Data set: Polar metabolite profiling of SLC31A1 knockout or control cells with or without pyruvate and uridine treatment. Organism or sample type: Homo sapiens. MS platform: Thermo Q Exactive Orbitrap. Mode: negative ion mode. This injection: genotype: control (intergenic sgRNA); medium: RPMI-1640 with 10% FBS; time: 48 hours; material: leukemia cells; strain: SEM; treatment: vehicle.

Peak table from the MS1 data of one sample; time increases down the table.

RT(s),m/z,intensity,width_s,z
469,425.094,2.7e5,22,1
469,335.064,2.4e5,9,-
469,394.009,1.4e5,10,-
469,353.037,1.3e5,9,-
469,449.007,1.2e5,3,-
469,222.981,1.0e5,7,-
469,387.057,8.8e4,4,-
469,255.051,7.8e4,7,-
469,436.081,7.2e4,3,-
471,352.057,8.4e4,10,-
471,201.052,9.6e5,13,-
471,213.982,3.5e5,58,-
471,197.808,3.5e5,9,-
471,141.019,3.3e5,6,-
471,229.987,3.2e5,4,-
471,371.030,1.6e5,7,1
471,359.084,1.6e5,9,-
471,381.067,1.5e5,4,-
471,275.980,1.5e5,4,-
471,365.084,1.4e5,6,-
471,441.090,1.3e5,25,-
471,315.034,1.2e5,24,-
471,248.047,1.2e5,7,-
471,562.066,1.1e5,4,-
471,351.041,9.4e4,7,-
471,535.054,8.8e4,10,-
471,275.997,8.1e4,4,-
472,185.009,1.2e6,12,-
472,263.058,9.9e5,6,1
472,228.994,8.0e5,30,1
472,211.001,4.9e5,9,-
472,369.086,4.6e5,6,-
472,487.040,3.7e5,5,1
472,249.042,3.7e5,12,-
472,418.996,2.9e5,6,-
472,247.027,2.0e5,6,-
472,373.063,2.0e5,6,-
472,293.069,1.5e5,7,-
472,381.080,1.4e5,3,-
472,323.026,1.4e5,6,-
472,345.067,1.1e5,4,-
472,101.004,1.1e5,6,-
472,382.983,8.3e4,4,-
472,404.087,7.6e4,9,-
474,459.045,4.0e5,6,1
474,323.008,3.9e5,6,-
474,343.034,3.2e5,9,-
474,295.013,1.8e5,9,-
474,325.059,1.3e5,7,-
474,163.019,1.1e6,7,-
474,321.046,8.0e5,25,-
474,189.004,4.7e5,12,-
474,189.041,3.9e5,12,-
474,354.069,3.4e5,10,-
474,212.057,3.0e5,7,-
474,248.078,2.6e5,4,-
474,326.073,2.4e5,4,-
474,101.005,2.3e5,6,-
474,351.056,1.9e5,12,-
474,380.065,1.8e5,4,-
474,325.024,1.7e5,4,-
474,156.030,1.6e5,6,-
474,237.062,1.4e5,7,-
474,489.057,1.3e5,4,-
474,331.088,1.3e5,6,-
474,347.062,1.2e5,7,-
474,507.013,9.5e4,4,-
475,313.023,1.3e6,7,1
475,316.991,9.0e5,12,1
475,338.078,6.0e5,10,-
475,377.073,2.8e5,14,-
475,229.959,2.7e5,4,-
475,340.078,2.6e5,10,-
475,357.068,2.2e5,9,-
475,350.976,2.1e5,4,-
475,405.087,1.9e5,7,-
475,322.994,1.6e5,6,-
475,91.022,1.2e5,6,-
477,226.013,7.7e5,21,-
477,133.014,4.7e5,33,-
477,391.001,2.2e5,7,-
477,335.061,2.1e5,19,-
477,403.556,2.0e5,12,-
477,256.236,1.5e5,4,-
477,287.040,1.2e5,4,-
477,272.089,1.1e5,4,-
478,249.025,1.4e6,43,-
478,273.073,3.6e5,11,1
478,192.989,2.8e5,9,-
478,351.094,2.6e5,13,-
478,343.052,2.4e5,10,-
478,234.062,2.2e5,4,-
478,118.030,2.0e5,9,-
478,322.002,1.5e5,12,-
478,391.066,1.1e5,4,-
480,144.966,1.4e6,7,-
480,210.983,5.5e5,27,-
480,305.016,3.3e5,9,-
480,88.988,3.0e5,16,-
480,228.010,2.3e5,6,-
480,407.084,2.3e5,4,-
480,315.057,1.9e5,6,-
480,330.021,1.6e5,4,-
481,145.003,8.6e5,6,-
481,154.015,8.2e5,121,-
481,395.064,2.2e5,12,-
481,404.044,2.0e5,4,-
481,317.052,1.8e5,4,-
481,229.035,1.6e5,6,-
481,247.995,1.5e5,4,-
481,437.105,1.4e5,9,-
481,453.089,1.3e5,4,-
481,307.001,1.2e5,4,-
483,230.067,1.8e5,31,-
483,118.051,1.0e6,19,-
483,214.996,8.7e5,10,-
483,364.041,4.5e5,10,-
483,216.994,4.2e5,7,-
483,229.977,3.8e5,11,-
483,390.036,3.7e5,6,-
483,302.052,2.7e5,4,-
483,295.067,2.2e5,6,-
483,116.035,2.1e5,9,-
483,250.029,1.8e5,9,-
483,284.054,1.4e5,4,-
483,411.049,1.2e5,4,-
484,285.025,2.8e5,18,1
484,586.994,9.5e4,10,-
484,155.000,7.1e5,12,-
484,149.046,6.1e5,13,-
484,183.007,4.3e5,15,-
484,72.993,3.6e5,19,-
484,158.993,3.1e5,12,-
484,371.047,3.1e5,7,-
484,403.062,2.5e5,12,-
484,172.025,2.4e5,39,-
484,110.025,1.7e5,10,-
484,393.068,1.4e5,10,-
484,401.057,1.3e5,16,-
486,379.069,2.7e5,14,-
486,373.078,7.4e5,22,-
486,235.046,6.3e5,18,-
486,362.041,5.5e5,15,-
486,279.059,4.8e5,9,-
486,288.041,4.8e5,13,-
486,345.028,4.7e5,10,1
486,86.001,3.8e5,13,-
486,364.058,3.4e5,12,-
486,163.032,3.2e5,16,-
486,189.041,3.1e5,6,-
486,299.022,3.0e5,7,-
486,323.080,3.0e5,8,-
486,174.013,2.8e5,21,-
486,379.033,2.7e5,10,-
486,381.049,2.1e5,21,-
486,333.063,2.1e5,7,-
486,358.040,2.1e5,13,-
486,375.999,2.0e5,9,-
486,382.064,1.9e5,6,-
486,348.057,1.8e5,29,-
486,321.082,1.7e5,10,-
486,322.048,1.7e5,22,-
486,318.065,1.6e5,4,-
486,244.023,1.6e5,4,-
486,344.030,1.5e5,9,-
486,497.025,1.5e5,7,-
486,405.029,1.4e5,7,-
486,239.004,1.4e5,4,-
486,540.986,1.3e5,3,-
486,439.072,1.2e5,4,-
486,389.053,1.2e5,4,-
486,350.976,1.2e5,4,-
486,428.097,1.1e5,4,-
486,293.088,1.1e5,4,-
486,415.068,1.1e5,3,-
487,140.983,7.1e5,15,-
487,323.043,6.5e5,10,-
487,178.992,3.5e5,37,-
487,263.041,3.4e5,6,-
487,202.973,3.3e5,13,-
487,245.078,1.7e5,4,-
487,369.003,1.6e5,4,-
487,477.069,1.5e5,4,-
487,223.046,1.5e5,4,-
487,394.069,1.5e5,4,-
487,409.044,1.1e5,9,-
487,325.079,1.1e5,7,-
487,378.073,1.0e5,4,-
487,317.016,1.0e5,4,-
489,191.039,1.3e6,18,-
489,160.025,1.2e6,19,-
489,148.994,4.1e5,34,-
489,234.062,2.8e5,14,-
489,124.988,1.9e5,9,-
489,363.094,1.9e5,35,1
489,305.033,1.8e5,6,-
489,187.025,1.7e5,7,-
489,86.025,1.6e5,33,-
489,506.981,1.5e5,12,1
489,347.062,1.3e5,9,-
489,461.076,1.2e5,4,-
489,229.987,1.1e5,6,-
489,345.047,9.8e4,4,-
489,318.051,9.2e4,4,-
489,353.090,9.2e4,6,-
490,317.033,7.4e5,13,-
490,144.969,1.2e6,6,-
490,100.040,4.7e5,45,-
490,334.059,4.3e5,12,-
490,353.054,4.3e5,40,1
490,145.035,3.5e5,7,-
490,320.063,3.0e5,26,-
490,405.067,2.5e5,15,-
490,316.036,2.2e5,12,-
490,142.015,2.2e5,34,-
490,222.992,2.1e5,6,-
490,331.029,1.7e5,18,-
490,350.042,1.7e5,4,-
490,469.030,1.6e5,15,-
490,309.083,1.5e5,11,-
490,382.965,1.4e5,7,-
490,664.120,1.4e5,10,1
490,274.057,1.4e5,6,-
490,290.069,1.4e5,4,-
490,563.950,1.3e5,21,-
490,378.998,1.2e5,7,-
490,367.090,1.1e5,6,-
490,546.958,1.1e5,4,-
490,326.073,1.1e5,4,-
490,469.083,1.0e5,15,-
490,419.063,9.6e4,4,-
490,292.087,9.4e4,25,-
490,346.059,9.3e4,4,-
490,357.032,9.3e4,4,-
490,381.031,8.9e4,3,-
490,484.020,7.9e4,4,-
492,374.081,1.7e5,15,-
492,349.059,1.4e5,15,-
492,242.177,1.1e5,4,-
492,347.002,8.7e4,4,-
492,325.998,8.5e4,3,-
492,281.471,7.2e4,3,-
493,305.052,9.7e5,17,-
493,351.038,3.1e5,15,-
493,226.018,2.6e5,11,-
493,279.072,1.7e5,8,-
493,141.980,1.6e5,9,-
493,291.053,1.6e5,6,-
493,84.009,1.1e5,11,-
493,283.045,1.1e5,6,-
493,407.063,9.2e4,13,-
493,515.089,9.2e4,24,-
493,438.091,8.9e4,5,-
493,350.055,8.6e4,8,-
493,290.056,8.1e4,5,-
493,330.062,8.1e4,5,-
493,244.986,7.9e4,8,-
493,564.953,7.5e4,12,1
493,382.983,7.2e4,3,-
493,303.050,7.1e4,5,-
495,144.996,3.4e5,12,-
495,183.007,2.1e5,14,-
495,159.030,1.7e5,14,-
495,189.041,1.4e5,8,-
495,366.971,1.2e5,12,-
495,134.046,1.1e5,6,-
495,325.042,1.0e5,21,-
495,307.031,9.7e4,6,-
495,280.983,9.6e4,5,-
495,185.009,9.2e4,14,-
495,237.092,8.1e4,6,-
496,135.025,6.7e5,9,-
496,112.988,4.5e5,8,-
496,179.020,2.5e5,21,-
496,142.051,1.3e5,6,-
496,375.075,1.2e5,9,-
496,419.085,1.0e5,5,-
498,327.058,3.1e5,10,-
498,134.989,3.0e5,11,-
498,264.073,2.7e5,20,-
498,123.009,2.4e5,34,-
498,193.008,2.4e5,28,-
498,114.020,1.7e5,25,-
498,467.084,1.3e5,17,-
498,311.052,8.5e4,6,-
498,315.056,7.5e4,5,-
498,321.028,7.2e4,18,-
499,155.000,9.3e5,33,-
499,135.072,2.5e5,11,-
499,233.030,2.1e5,6,-
499,351.075,2.0e5,8,-
499,173.046,1.7e5,11,-
499,319.031,1.7e5,3,-
499,158.994,1.2e5,12,-
499,405.086,9.5e4,11,-
501,125.024,3.9e5,33,-
501,201.052,3.7e5,15,-
501,153.031,2.3e5,33,-
501,166.999,2.2e5,17,-
501,164.989,1.7e5,9,-
501,162.041,1.4e5,9,-
501,280.029,8.7e4,12,-
502,237.062,8.2e5,28,1
502,392.092,3.4e5,13,1
502,138.986,2.8e5,14,-
502,200.998,1.9e5,14,-
502,275.014,1.3e5,9,-
502,123.056,1.1e5,9,-
502,237.125,1.1e5,22,-
502,369.013,1.0e5,11,-
502,421.080,9.4e4,18,-
502,115.040,9.0e4,22,-
502,353.090,8.9e4,7,-
502,361.041,8.0e4,18,-
502,301.057,7.3e4,5,-
504,371.020,8.1e5,17,1
504,213.982,4.0e5,37,-
504,135.025,3.6e5,7,-
504,108.004,1.9e5,25,-
504,593.101,1.5e5,17,1
504,116.983,1.4e5,16,-
504,238.979,9.9e4,8,-
504,193.024,9.4e4,12,-
504,131.024,9.3e4,6,-
504,112.004,8.3e4,6,-
504,433.062,7.4e4,24,-
505,336.064,7.6e5,18,-
505,276.988,6.5e5,4,-
505,229.987,6.0e5,4,-
505,260.993,6.0e5,6,-
505,350.976,5.7e5,3,-
505,586.994,3.1e5,6,-
505,398.961,2.5e5,4,-
505,426.937,2.1e5,7,-
505,233.067,2.0e5,6,-
505,362.994,1.3e5,7,-
505,263.089,1.2e5,12,-
505,380.065,1.1e5,6,-
505,293.069,1.0e5,21,-
505,112.988,5.4e5,10,-
505,231.062,4.4e5,13,1
505,155.035,2.3e5,25,-
505,143.035,2.3e5,24,-
505,196.055,2.0e5,15,-
505,402.014,1.7e5,10,1
505,368.090,1.5e5,12,-
505,228.000,1.3e5,28,-
505,183.030,1.2e5,7,-
505,230.987,9.1e4,3,-
505,378.068,8.9e4,15,-
505,497.096,8.0e4,13,-
507,168.013,1.3e6,12,-
507,165.047,8.5e5,10,-
507,144.968,4.6e5,7,-
507,369.086,4.5e5,15,1
507,338.063,3.7e5,8,-
507,255.992,3.5e5,12,-
507,123.061,2.5e5,13,-
507,308.098,2.3e5,13,1
507,215.056,2.0e5,16,-
507,222.999,1.7e5,6,-
507,329.073,1.6e5,12,-
507,345.068,1.6e5,12,-
507,351.056,1.5e5,12,-
507,125.007,1.5e5,25,-
507,411.097,1.5e5,24,1
507,121.041,1.3e5,18,-
507,343.034,1.3e5,8,-
507,289.057,1.2e5,4,-
507,319.067,1.0e5,7,-
507,305.015,8.8e4,4,-
507,397.100,8.2e4,3,-
507,395.065,7.7e4,6,-
508,203.020,1.3e6,13,-
508,118.051,1.1e6,15,-
508,145.009,7.8e5,10,-
508,144.007,6.6e5,15,-
508,353.071,5.2e5,11,1
508,193.036,2.6e5,18,-
508,74.025,1.9e5,39,-
508,279.072,1.7e5,19,-
508,303.466,1.5e5,13,-
508,143.108,1.3e5,17,-
508,355.034,1.0e5,12,-
508,269.030,8.3e4,10,-
508,487.096,8.0e4,4,-
508,353.019,7.1e4,7,-
509,451.023,7.2e4,9,-
510,145.021,7.2e5,12,1
510,331.088,4.8e5,11,-
510,187.022,2.6e5,12,-
510,373.045,2.5e5,10,1
510,212.002,2.2e5,19,-
510,131.054,1.5e5,13,-
510,317.051,1.1e5,18,-
510,138.986,1.0e5,13,-
510,150.002,1.0e5,10,-
510,144.002,9.2e4,10,-
510,375.079,7.2e4,9,-
511,135.056,2.0e5,28,-
